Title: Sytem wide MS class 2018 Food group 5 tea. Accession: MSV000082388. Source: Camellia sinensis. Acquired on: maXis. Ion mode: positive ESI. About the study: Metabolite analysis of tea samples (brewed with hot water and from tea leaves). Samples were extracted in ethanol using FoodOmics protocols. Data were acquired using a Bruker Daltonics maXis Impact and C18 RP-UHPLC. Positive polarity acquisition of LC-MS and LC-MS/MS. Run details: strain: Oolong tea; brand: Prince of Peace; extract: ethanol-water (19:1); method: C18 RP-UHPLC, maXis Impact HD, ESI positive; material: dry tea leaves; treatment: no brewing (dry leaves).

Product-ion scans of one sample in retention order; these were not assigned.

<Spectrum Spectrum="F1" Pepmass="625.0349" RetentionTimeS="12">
<m_z>393.9698 475.9938 477.9886 540.0062 558.0157 622.0293 623.0323</m_z>
<rel>25 24 39 115 40 1000 175</rel>
</Spectrum>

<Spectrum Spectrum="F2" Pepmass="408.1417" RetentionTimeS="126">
<m_z>122.0420 127.0335 135.0329 138.0657 144.0370 149.0806 151.0985 153.0414 166.0451 175.0503 187.0436 194.0792 195.0571 195.0870 196.0486 201.0703 204.0610 210.0769 214.0540 217.0693 218.0707 223.0674 225.0607 232.0720 234.0655 235.0806 241.0765 242.0797 251.0435 255.0396 269.0554 273.0497 287.0659 320.1068</m_z>
<rel>29 27 29 61 151 55 25 109 224 132 24 92 48 168 61 40 190 97 26 430 26 162 21 972 20 91 1000 33 41 37 124 81 157 297</rel>
</Spectrum>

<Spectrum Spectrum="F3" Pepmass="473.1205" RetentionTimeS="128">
<m_z>84.9600 102.9707 195.0873 241.0813 279.0407 287.0657 297.0501 298.0520 301.0827 315.0607 316.0628</m_z>
<rel>447 101 203 75 221 41 814 121 60 1000 123</rel>
</Spectrum>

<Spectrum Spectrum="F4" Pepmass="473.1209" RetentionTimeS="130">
<m_z>84.9601 195.0855 241.0741 279.0405 280.0367 287.0630 297.0503 298.0547 301.0710 315.0605 316.0648 317.0639 320.1051</m_z>
<rel>469 234 41 241 38 47 758 41 59 1000 94 38 43</rel>
</Spectrum>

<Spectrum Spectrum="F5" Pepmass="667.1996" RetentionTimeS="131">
<m_z>84.9607 102.9696 195.0881 279.0417 297.0501 298.0576 315.0600 316.0663 473.1204 622.0339</m_z>
<rel>67 35 109 144 856 60 1000 76 68 35</rel>
</Spectrum>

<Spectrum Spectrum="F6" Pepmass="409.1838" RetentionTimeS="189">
<m_z>409.1835</m_z>
<rel>1000</rel>
</Spectrum>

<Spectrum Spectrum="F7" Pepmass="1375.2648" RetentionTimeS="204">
<m_z>139.0387 140.0424 151.0387 153.0178 181.0500 289.0700 290.0764 291.0710 307.0824 459.0915 460.0965 461.0995 481.0767</m_z>
<rel>1000 82 191 82 38 482 50 20 71 432 94 23 22</rel>
</Spectrum>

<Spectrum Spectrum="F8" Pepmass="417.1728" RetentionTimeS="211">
<m_z>123.0443 139.0387 151.0377 153.0181 163.0381 179.0335 247.0617 265.0663 285.1305 417.1723</m_z>
<rel>109 113 143 63 69 46 119 46 52 1000</rel>
</Spectrum>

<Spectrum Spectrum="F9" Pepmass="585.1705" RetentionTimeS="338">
<m_z>227.1317 347.1874 526.1568 527.1638 558.0164 583.2925 585.1698</m_z>
<rel>44 41 110 82 72 55 1000</rel>
</Spectrum>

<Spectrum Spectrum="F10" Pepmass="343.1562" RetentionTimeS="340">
<m_z>149.0596 150.0643 151.0385 158.0734 173.0967 174.0999 237.1280 239.1043 240.2315 241.0911 241.2379 252.0768 254.0933 265.0847 265.1180 266.1306 267.1040 269.0822 282.0925 283.1254 284.1028 285.1072 293.1169 294.1245 295.0932 297.1106 297.1489 298.1164 298.1485 299.1126 310.1201 315.1570 325.1405 343.1522</m_z>
<rel>235 72 164 81 186 56 83 70 402 68 53 61 56 81 118 64 125 53 102 57 355 62 198 75 67 1000 311 166 92 72 125 63 172 56</rel>
</Spectrum>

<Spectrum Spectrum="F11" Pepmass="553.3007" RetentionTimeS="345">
<m_z>171.1000 201.1526 227.1310 245.1372 331.1025 391.2473 535.2949 550.3492 550.3828 551.2758 553.2991</m_z>
<rel>32 28 49 27 52 31 30 33 58 56 1000</rel>
</Spectrum>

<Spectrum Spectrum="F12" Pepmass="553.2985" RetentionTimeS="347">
<m_z>184.0752 189.1620 201.1500 227.1258 245.1308 331.0965 550.2789 551.2789 553.2981</m_z>
<rel>38 28 34 37 29 39 27 77 1000</rel>
</Spectrum>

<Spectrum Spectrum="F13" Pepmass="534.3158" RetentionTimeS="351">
<m_z>104.1080 125.0005 184.0739 289.1770 518.3269 531.3180 531.3654 532.2917 532.3669 534.3142</m_z>
<rel>213 105 1000 52 118 73 102 64 77 142</rel>
</Spectrum>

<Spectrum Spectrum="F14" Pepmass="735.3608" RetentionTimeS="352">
<m_z>184.0712 429.1717 429.2136 547.2396 733.4519 735.3575</m_z>
<rel>98 250 55 57 110 1000</rel>
</Spectrum>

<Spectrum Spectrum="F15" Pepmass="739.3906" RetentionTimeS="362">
<m_z>133.1031 429.1703 551.2856 737.3661 739.3831</m_z>
<rel>55 120 63 165 1000</rel>
</Spectrum>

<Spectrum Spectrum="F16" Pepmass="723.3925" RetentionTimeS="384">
<m_z>147.1167 184.0716 429.1702 535.2799 706.3912 721.4073 723.3937</m_z>
<rel>65 66 57 52 53 65 1000</rel>
</Spectrum>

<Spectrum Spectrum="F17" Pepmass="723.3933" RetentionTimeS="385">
<m_z>184.0776 429.1740 430.1767 535.2925 536.2941 543.3328 705.3849 706.3914 721.3777 723.3936</m_z>
<rel>82 97 35 73 32 34 58 32 79 1000</rel>
</Spectrum>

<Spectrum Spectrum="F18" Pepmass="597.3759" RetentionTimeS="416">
<m_z>229.1588 331.2173 477.3326 478.3327 537.3549 538.3585 539.3622 595.2484 595.3198 595.3644 597.3768</m_z>
<rel>16 17 57 32 270 133 14 28 29 56 1000</rel>
</Spectrum>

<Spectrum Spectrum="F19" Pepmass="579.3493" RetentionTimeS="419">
<m_z>123.1207 265.2495 335.2130 339.2910 353.2668 391.2455 576.3176 577.3308 579.3502</m_z>
<rel>55 97 52 100 86 66 82 166 1000</rel>
</Spectrum>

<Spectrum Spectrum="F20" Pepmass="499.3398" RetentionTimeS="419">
<m_z>104.1074 124.9993 184.0730 185.0789 215.1401 233.1536 313.2708 471.1767 478.3360 496.3382 497.3271 499.3381</m_z>
<rel>75 60 1000 83 57 66 53 81 54 98 240 288</rel>
</Spectrum>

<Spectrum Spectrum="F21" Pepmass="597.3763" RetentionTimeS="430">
<m_z>477.3313 478.3385 537.3542 538.3575 539.3615 597.3773</m_z>
<rel>54 26 508 220 37 1000</rel>
</Spectrum>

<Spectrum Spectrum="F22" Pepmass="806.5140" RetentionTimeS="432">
<m_z>173.1310 184.0750 313.2753 545.3827 579.3896 580.3976 771.3976 803.4592 804.4577 806.5151</m_z>
<rel>19 35 35 20 80 24 28 29 28 1000</rel>
</Spectrum>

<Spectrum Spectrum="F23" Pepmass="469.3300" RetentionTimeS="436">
<m_z>263.1646 467.2678 469.3290</m_z>
<rel>45 60 1000</rel>
</Spectrum>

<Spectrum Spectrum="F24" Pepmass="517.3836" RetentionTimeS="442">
<m_z>331.2217 483.3388 497.3674 514.3589 515.3720 517.3842</m_z>
<rel>60 67 55 102 538 1000</rel>
</Spectrum>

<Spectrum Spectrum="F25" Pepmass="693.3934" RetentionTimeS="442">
<m_z>184.0733 185.0791 233.1490 313.2764 637.3705 659.3993 690.4315 691.3791 691.4358</m_z>
<rel>1000 87 51 59 73 53 135 59 102</rel>
</Spectrum>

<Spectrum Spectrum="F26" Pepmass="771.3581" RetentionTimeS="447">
<m_z>184.0720 233.0755 270.9830 515.1215 550.3920 583.2504 769.3277 769.4407 771.3578</m_z>
<rel>24 23 28 57 18 131 19 22 1000</rel>
</Spectrum>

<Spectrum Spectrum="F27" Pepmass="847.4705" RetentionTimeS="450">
<m_z>184.0729 255.1740 263.2049 273.1846 275.1986 289.1794 291.1905 313.2740 314.2771 349.2353 365.2328 366.2400 367.2397 587.4667 591.2252 592.2323 601.4628 603.4637 604.4667 621.4524 659.3553 660.3638 685.4044 844.4999 845.4990 847.4672</m_z>
<rel>55 13 10 43 19 15 11 105 26 23 49 26 15 12 78 16 10 27 19 10 24 11 14 21 128 1000</rel>
</Spectrum>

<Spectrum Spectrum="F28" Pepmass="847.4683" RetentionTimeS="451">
<m_z>149.1312 184.0739 189.1183 273.1827 274.1957 275.1962 289.1798 291.1943 313.2720 314.2745 347.2250 363.2149 365.2310 366.2396 367.2426 395.2746 535.2868 585.4518 591.2267 592.2332 601.4388 603.4583 604.4668 605.4677 659.3642 685.4161 843.4774 844.4990 845.5042 847.4677</m_z>
<rel>14 63 13 45 14 22 19 22 111 15 13 17 54 12 12 13 17 14 51 13 17 31 24 13 17 18 15 21 270 1000</rel>
</Spectrum>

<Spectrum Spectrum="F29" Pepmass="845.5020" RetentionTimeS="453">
<m_z>184.0720 227.1266 239.2367 245.1390 255.1746 273.1869 274.1902 289.1780 291.1967 313.2741 365.2335 366.2304 603.4623 604.4728 843.4855 845.5027</m_z>
<rel>149 56 73 47 51 139 52 70 146 363 162 52 75 80 122 1000</rel>
</Spectrum>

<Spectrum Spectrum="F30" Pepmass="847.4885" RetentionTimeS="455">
<m_z>133.1017 184.0733 245.1892 273.1844 274.1906 275.1992 289.1808 291.1953 313.2740 314.2752 347.2221 349.2376 365.2301 366.2341 585.4362 587.4631 603.4610 604.4656 843.4908 845.5019</m_z>
<rel>51 129 56 246 56 88 54 112 398 90 45 81 299 125 47 57 140 122 67 1000</rel>
</Spectrum>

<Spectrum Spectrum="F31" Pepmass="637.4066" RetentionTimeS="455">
<m_z>125.0014 184.0742 185.0759 537.3553 538.3558 579.3652 635.3830 637.4068</m_z>
<rel>37 1000 65 136 63 38 52 435</rel>
</Spectrum>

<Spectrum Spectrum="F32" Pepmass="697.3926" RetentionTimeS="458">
<m_z>435.3215 575.3667 635.3926 636.3910 637.3729 638.3742 694.4172 695.4130 697.3963</m_z>
<rel>36 36 255 79 109 62 41 627 1000</rel>
</Spectrum>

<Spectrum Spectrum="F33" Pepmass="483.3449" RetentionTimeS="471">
<m_z>229.1581 230.1602 231.1747 262.1517 481.2886 481.3319 483.3430</m_z>
<rel>54 83 103 55 43 129 1000</rel>
</Spectrum>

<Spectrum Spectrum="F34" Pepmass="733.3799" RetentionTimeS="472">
<m_z>184.0746 195.0974 269.1313 313.2738 353.2662 495.1470 507.3660 508.3681 509.3807 579.2773 581.2813 731.4202 733.3799</m_z>
<rel>28 49 63 65 86 23 1000 331 52 44 26 35 197</rel>
</Spectrum>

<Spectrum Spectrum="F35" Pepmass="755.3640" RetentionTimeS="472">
<m_z>253.1401 313.2729 493.3882 499.1165 583.2504 584.2679 752.4398 752.5043 753.4471 755.3604</m_z>
<rel>62 86 72 96 168 57 76 67 76 1000</rel>
</Spectrum>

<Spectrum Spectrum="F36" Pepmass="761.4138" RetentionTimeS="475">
<m_z>184.0724 279.1606 313.2719 353.2655 505.1791 517.3859 518.3883 533.3771 534.3875 535.3981 536.4025 537.3802 579.2787 743.4017 744.3998 758.4307</m_z>
<rel>75 66 58 94 49 1000 419 119 62 239 62 58 69 238 150 47</rel>
</Spectrum>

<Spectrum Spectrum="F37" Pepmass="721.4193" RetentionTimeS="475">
<m_z>107.0858 109.0996 111.0439 131.0487 147.1180 148.1199 165.1289 169.1240 184.0726 239.1636 239.2383 240.2409 257.2440 313.2737 314.2781 465.1831 477.3875 479.3706 539.2863 540.2916 719.4412</m_z>
<rel>49 94 56 60 88 53 170 62 62 88 218 50 47 1000 195 76 57 53 217 94 251</rel>
</Spectrum>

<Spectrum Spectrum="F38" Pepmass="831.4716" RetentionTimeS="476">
<m_z>184.0719 273.1799 313.2704 575.2365 645.4697 659.3610 829.5038 831.4688</m_z>
<rel>163 102 152 89 70 47 478 1000</rel>
</Spectrum>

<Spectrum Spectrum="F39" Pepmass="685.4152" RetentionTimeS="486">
<m_z>429.1730 430.1704 497.3121 683.4431 685.4129</m_z>
<rel>136 35 62 35 1000</rel>
</Spectrum>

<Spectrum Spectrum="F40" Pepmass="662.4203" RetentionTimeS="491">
<m_z>135.1162 335.2003 462.2583 476.2744 534.3131 548.3307 589.3569 590.3647 662.4201</m_z>
<rel>55 52 74 139 48 72 526 114 1000</rel>
</Spectrum>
